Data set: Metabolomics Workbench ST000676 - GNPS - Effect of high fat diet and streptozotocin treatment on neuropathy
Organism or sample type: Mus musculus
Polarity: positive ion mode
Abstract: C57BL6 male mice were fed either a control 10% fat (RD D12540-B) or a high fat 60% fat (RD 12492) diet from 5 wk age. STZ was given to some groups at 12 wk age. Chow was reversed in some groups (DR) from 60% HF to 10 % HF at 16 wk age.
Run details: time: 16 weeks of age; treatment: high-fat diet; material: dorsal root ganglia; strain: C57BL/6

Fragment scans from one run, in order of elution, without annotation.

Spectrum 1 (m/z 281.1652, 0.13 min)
# Mass	RelativeIntensity
149.023	59
150.026	88
151.028	100
205.087	5
206.090	11
207.091	26
281.165	30

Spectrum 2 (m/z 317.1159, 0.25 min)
# Mass	RelativeIntensity
59.063	3
88.113	3
98.974	5
154.930	5
197.096	4
214.951	3
256.882	3
256.965	57
257.103	3
258.245	2
280.928	3
281.250	2
282.216	2
282.251	7
298.955	2
299.177	3
299.218	3
299.252	2
300.147	4
300.220	2
300.271	6
317.115	100

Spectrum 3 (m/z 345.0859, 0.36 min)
# Mass	RelativeIntensity
57.041	6
75.990	10
77.987	7
93.016	24
95.014	11
110.043	8
112.892	8
155.066	10
173.074	10
181.992	27
183.990	100
185.986	35
201.016	7
236.990	17
238.988	14
255.082	6
285.160	9
291.991	18
299.069	11
301.086	7
328.070	58
328.193	37

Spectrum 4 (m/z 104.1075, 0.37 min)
# Mass	RelativeIntensity
58.066	37
59.074	3
60.082	52
104.105	100

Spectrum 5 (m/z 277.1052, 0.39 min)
# Mass	RelativeIntensity
112.895	50
136.940	3
277.104	100

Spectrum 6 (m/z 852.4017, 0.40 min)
# Mass	RelativeIntensity
136.939	24
218.940	16
234.915	30
268.831	23
292.874	54
294.874	57
296.870	23
310.844	23
316.921	40
332.892	43
474.858	23
500.715	17
558.669	23
572.840	17
574.844	21
588.798	18
590.810	20
672.619	19
752.807	17
754.623	100
754.808	36
852.411	32

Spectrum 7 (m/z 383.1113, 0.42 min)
# Mass	RelativeIntensity
112.895	11
120.966	7
136.939	74
202.968	25
218.943	54
284.804	11
284.972	45
300.946	72
301.142	5
383.110	100

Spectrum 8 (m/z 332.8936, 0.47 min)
# Mass	RelativeIntensity
136.940	100
234.917	92
332.893	39

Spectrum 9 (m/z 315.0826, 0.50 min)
# Mass	RelativeIntensity
59.063	1
121.119	1
136.978	2
138.934	1
173.092	1
212.197	4
213.093	1
219.143	1
233.080	2
242.191	1
242.201	1
265.170	1
297.216	3
297.294	1
298.208	1
298.231	1
315.084	100

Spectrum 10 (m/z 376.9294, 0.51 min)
# Mass	RelativeIntensity
57.072	12
136.942	11
209.129	28
218.130	9
219.114	15
256.961	11
275.178	27
276.178	17
278.957	9
279.099	9
292.205	37
293.189	27
293.208	23
294.189	23
294.878	12
294.931	55
302.186	61
303.190	44
358.252	10
360.118	18
360.135	10
376.934	100

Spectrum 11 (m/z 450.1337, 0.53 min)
# Mass	RelativeIntensity
74.098	6
155.070	15
173.080	5
217.106	6
377.265	4
389.181	7
433.205	100

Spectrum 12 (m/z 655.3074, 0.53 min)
# Mass	RelativeIntensity
280.106	5
280.262	15
330.160	100
364.118	30
398.247	5
399.238	7
409.176	14
415.226	11
425.138	28
427.141	8
465.188	4
557.167	4
557.254	4
595.192	4

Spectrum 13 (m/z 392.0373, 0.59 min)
# Mass	RelativeIntensity
149.025	28
150.036	13
167.032	8
279.150	14
310.158	6
374.230	9
375.166	7
375.189	26
375.250	86
376.260	100

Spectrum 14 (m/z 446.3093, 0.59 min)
# Mass	RelativeIntensity
59.063	100
60.064	15
71.063	12
105.071	13
119.089	8
129.059	3
133.059	3
135.075	6
147.067	3
189.079	3
194.108	4
295.108	3
364.112	6
364.130	3
387.174	16
411.223	5
415.215	7
429.191	50
446.308	92

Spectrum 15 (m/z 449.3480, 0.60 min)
# Mass	RelativeIntensity
74.098	12
133.064	4
134.069	2
280.118	1
297.133	2
298.139	5
302.192	1
318.305	1
367.172	1
376.260	11
432.210	4
449.348	100

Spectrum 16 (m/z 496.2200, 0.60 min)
# Mass	RelativeIntensity
398.241	12
414.216	100
496.220	10

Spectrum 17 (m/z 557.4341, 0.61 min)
# Mass	RelativeIntensity
99.095	10
143.120	31
143.157	9
182.123	6
182.163	31
182.194	48
279.189	15
414.218	3
415.209	17
415.223	14
453.167	5
453.190	22
557.438	100

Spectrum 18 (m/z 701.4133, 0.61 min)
# Mass	RelativeIntensity
326.162	11
376.258	100
701.414	86

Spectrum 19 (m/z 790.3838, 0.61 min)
# Mass	RelativeIntensity
414.215	100
415.219	97

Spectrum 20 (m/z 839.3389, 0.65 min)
# Mass	RelativeIntensity
425.136	39
453.168	100
463.367	30
464.367	36
839.341	25

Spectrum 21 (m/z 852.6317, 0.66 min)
# Mass	RelativeIntensity
437.190	51
438.194	43
477.380	100
852.631	14

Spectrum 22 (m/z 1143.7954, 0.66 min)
# Mass	RelativeIntensity
376.259	43
393.286	78
751.513	28
768.539	100
1143.793	39

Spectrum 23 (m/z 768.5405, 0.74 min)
# Mass	RelativeIntensity
376.259	100
393.286	66
453.170	5
454.171	6
751.517	10

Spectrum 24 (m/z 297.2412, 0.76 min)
# Mass	RelativeIntensity
109.101	4
121.029	4
123.115	7
133.063	10
137.097	4
147.088	5
149.023	82
149.133	7
150.028	100
151.146	4
175.075	4
205.082	6
206.090	31
233.216	4
237.179	6
261.193	4
269.116	3
279.141	5
279.188	6
279.236	22
280.161	40
297.240	31

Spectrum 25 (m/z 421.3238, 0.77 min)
# Mass	RelativeIntensity
136.120	4
151.095	4
191.180	4
192.183	6
195.122	15
196.126	9
287.146	5
302.185	5
376.259	74
404.293	3
421.325	100

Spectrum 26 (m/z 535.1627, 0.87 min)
# Mass	RelativeIntensity
437.196	8
453.169	100
475.149	16
535.171	39

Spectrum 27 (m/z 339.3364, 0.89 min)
# Mass	RelativeIntensity
58.067	5
59.062	1
98.974	2
121.062	2
135.078	1
140.144	10
149.095	3
158.996	2
163.112	1
175.111	2
189.129	2
219.017	1
256.962	5
278.957	2
279.033	1
295.137	1
304.230	2
321.235	2
321.256	2
322.246	1
322.271	1
339.338	100

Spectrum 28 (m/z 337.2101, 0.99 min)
# Mass	RelativeIntensity
59.063	80
135.079	4
254.923	3
277.082	3
279.093	4
309.181	3
319.261	3
337.215	100

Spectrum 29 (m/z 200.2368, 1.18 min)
# Mass	RelativeIntensity
54.988	7
57.073	4
71.951	3
98.975	100
140.002	18
158.996	10
159.029	6
159.038	4
200.237	93

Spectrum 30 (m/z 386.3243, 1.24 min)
# Mass	RelativeIntensity
59.060	3
85.028	7
88.109	3
133.064	2
149.063	3
326.170	7
327.072	6
327.254	5
330.236	4
333.312	3
351.295	6
351.328	7
369.122	4
369.140	3
369.199	4
369.254	3
369.276	3
369.292	6
386.330	100

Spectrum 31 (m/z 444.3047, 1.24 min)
# Mass	RelativeIntensity
89.061	3
165.088	4
199.070	7
233.185	3
299.163	24
315.177	16
347.318	9
364.342	8
399.249	100
427.300	34

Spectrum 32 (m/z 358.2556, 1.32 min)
# Mass	RelativeIntensity
115.036	4
137.057	5
165.053	5
165.069	5
193.119	5
193.134	5
221.114	16
229.038	7
249.190	5
253.144	19
256.967	58
277.180	6
281.212	36
285.238	29
309.204	78
309.242	13
323.293	11
341.093	100
341.232	8
341.267	6
341.306	7
358.252	18

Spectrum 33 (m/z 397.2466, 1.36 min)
# Mass	RelativeIntensity
59.064	80
88.112	21
119.022	38
119.087	54
121.029	50
133.065	17
135.080	23
149.029	28
149.060	100
257.147	32
356.088	19
379.308	10
380.297	20

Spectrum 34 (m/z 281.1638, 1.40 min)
# Mass	RelativeIntensity
121.029	3
149.022	45
150.026	81
151.028	100
205.083	7
206.087	10
207.093	20
239.150	4
281.162	29

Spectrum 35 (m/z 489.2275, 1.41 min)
# Mass	RelativeIntensity
59.060	3
105.069	18
119.050	4
211.145	3
229.086	1
249.122	1
369.177	7
387.053	10
392.341	5
409.375	19
429.193	5
472.330	2
489.225	100

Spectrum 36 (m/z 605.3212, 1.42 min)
# Mass	RelativeIntensity
59.062	3
59.071	1
284.232	2
317.121	2
327.340	2
442.347	1
545.112	1
603.395	2
605.324	100

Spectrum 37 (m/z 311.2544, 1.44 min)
# Mass	RelativeIntensity
59.060	12
95.091	21
107.053	8
123.123	12
135.120	13
139.110	3
139.125	3
149.011	13
199.090	11
205.096	29
221.117	40
238.161	4
255.154	86
265.131	4
277.171	9
293.251	28
294.191	100

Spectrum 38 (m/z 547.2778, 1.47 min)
# Mass	RelativeIntensity
59.062	9
89.058	2
119.087	4
133.085	4
149.096	1
165.092	3
177.120	3
178.115	2
184.072	5
184.085	2
209.116	1
248.207	5
291.240	4
292.227	4
403.225	2
404.222	1
404.236	5
468.872	1
529.374	8
530.375	36
545.552	2
547.279	100

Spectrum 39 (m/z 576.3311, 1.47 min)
# Mass	RelativeIntensity
88.114	18
133.090	2
149.021	2
177.111	1
206.098	2
279.161	4
280.167	5
298.321	3
329.308	2
331.146	1
413.284	2
459.244	5
479.376	2
479.392	14
479.435	2
487.227	2
496.426	47
516.342	2
518.318	3
518.341	4
559.379	5
576.331	100

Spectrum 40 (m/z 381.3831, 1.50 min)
# Mass	RelativeIntensity
58.068	6
59.067	2
60.082	3
88.114	2
102.127	24
103.089	10
103.132	14
121.031	1
125.101	3
127.092	3
140.145	10
149.054	3
150.023	1
172.942	5
179.107	1
188.976	2
247.218	2
260.950	3
323.270	8
363.248	2
364.308	7
381.387	100

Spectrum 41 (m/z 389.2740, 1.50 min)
# Mass	RelativeIntensity
59.064	55
88.112	30
111.088	44
129.051	28
147.067	16
207.029	70
223.063	77
281.045	54
355.057	12
372.227	100
372.294	50

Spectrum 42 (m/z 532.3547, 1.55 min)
# Mass	RelativeIntensity
133.083	7
149.026	4
163.137	3
254.239	5
254.249	12
254.284	36
341.292	4
391.280	52
391.298	25
435.367	88
452.397	73
515.287	4
515.323	18
515.380	5
532.362	100

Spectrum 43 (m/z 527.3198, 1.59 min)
# Mass	RelativeIntensity
59.062	2
135.079	5
149.092	2
163.144	2
191.142	50
300.289	2
386.276	2
398.165	6
398.184	4
465.181	3
483.170	15
510.289	12
510.408	3
527.319	100

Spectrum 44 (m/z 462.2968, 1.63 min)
# Mass	RelativeIntensity
59.065	1
88.114	1
119.079	1
147.069	1
173.028	1
247.249	1
290.283	10
308.293	13
341.010	2
388.242	1
388.263	3
427.300	2
444.286	12
445.176	1
445.253	3
445.301	1
462.297	100

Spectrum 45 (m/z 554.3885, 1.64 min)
# Mass	RelativeIntensity
184.071	11
413.302	8
478.328	7
496.336	100
518.254	5
554.390	14

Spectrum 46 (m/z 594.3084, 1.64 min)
# Mass	RelativeIntensity
104.108	5
162.950	2
184.072	3
240.271	2
265.964	1
315.169	1
419.175	3
431.188	4
475.217	6
478.260	8
478.292	2
518.343	2
534.260	3
534.282	8
535.295	1
594.309	100

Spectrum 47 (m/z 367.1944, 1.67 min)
# Mass	RelativeIntensity
59.061	1
88.114	28
89.116	10
135.117	1
137.125	1
167.111	1
199.050	1
199.072	1
219.065	1
231.066	1
279.163	1
322.311	3
326.169	1
349.284	1
349.320	1
350.283	1
367.195	100

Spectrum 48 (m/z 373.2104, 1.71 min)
# Mass	RelativeIntensity
59.060	4
59.066	1
88.113	1
111.121	6
112.121	2
271.933	3
271.952	3
306.253	4
324.257	10
355.254	5
355.365	8
356.125	10
356.201	1
373.213	100

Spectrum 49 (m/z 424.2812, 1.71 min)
# Mass	RelativeIntensity
89.061	7
98.986	5
133.087	7
155.009	29
239.148	24
253.250	9
389.296	5
407.254	100
407.340	42
424.282	45

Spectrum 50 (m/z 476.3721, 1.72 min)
# Mass	RelativeIntensity
67.060	1
133.086	1
251.051	2
307.108	1
313.262	1
313.279	4
353.271	1
364.177	3
374.935	2
415.216	2
415.233	2
433.228	26
441.322	1
459.257	2
459.299	3
476.374	100

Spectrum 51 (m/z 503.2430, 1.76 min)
# Mass	RelativeIntensity
105.072	31
119.043	14
119.087	43
120.967	7
164.005	17
209.127	13
339.283	12
340.302	36
359.210	8
383.137	9
383.201	6
397.165	22
420.989	9
459.177	33
459.231	19
459.262	21
460.236	33
460.254	100
460.277	14
486.332	5
486.363	19
501.694	15

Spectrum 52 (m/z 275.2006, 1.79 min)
# Mass	RelativeIntensity
69.077	4
107.042	2
112.994	3
121.026	52
149.059	69
149.096	8
154.977	5
163.071	4
191.105	7
201.126	3
217.154	7
219.169	2
240.106	5
256.967	17
257.191	11
257.271	2
258.162	2
275.202	100

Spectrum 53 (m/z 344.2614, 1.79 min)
# Mass	RelativeIntensity
83.087	2
98.985	3
123.118	1
125.129	1
133.090	3
161.096	3
174.988	2
175.003	1
215.026	5
233.035	2
240.257	1
240.273	7
251.048	2
255.215	2
298.259	5
326.307	3
327.010	7
327.080	41
327.208	6
327.240	6
327.300	2
344.265	100

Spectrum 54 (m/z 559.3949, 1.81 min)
# Mass	RelativeIntensity
280.302	4
281.300	4
417.300	32
418.304	100
559.389	18

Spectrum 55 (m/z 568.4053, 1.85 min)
# Mass	RelativeIntensity
184.072	19
492.348	5
510.355	100
568.406	15

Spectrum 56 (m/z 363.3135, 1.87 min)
# Mass	RelativeIntensity
59.068	10
149.051	11
195.120	4
251.047	100
293.160	5
296.229	10
303.215	81
328.278	37
346.240	79
346.288	16

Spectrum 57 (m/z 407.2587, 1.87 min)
# Mass	RelativeIntensity
129.112	18
155.008	39
253.252	17
301.139	37
325.209	100
347.191	39
347.257	20
390.325	42

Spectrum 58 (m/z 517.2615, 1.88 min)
# Mass	RelativeIntensity
104.109	6
119.087	22
133.062	3
243.105	7
327.288	4
397.163	4
397.179	4
397.210	7
457.278	14
457.302	12
458.295	71
492.374	15
500.370	5
517.255	100

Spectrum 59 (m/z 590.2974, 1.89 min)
# Mass	RelativeIntensity
133.083	2
291.229	4
312.332	2
367.273	4
473.265	17
492.348	2
493.415	2
510.445	6
531.273	2
532.331	50
532.372	2
573.380	13
573.414	10
590.296	100

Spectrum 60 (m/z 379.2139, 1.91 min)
# Mass	RelativeIntensity
149.061	5
215.147	4
232.074	9
250.087	9
319.195	100
320.193	4
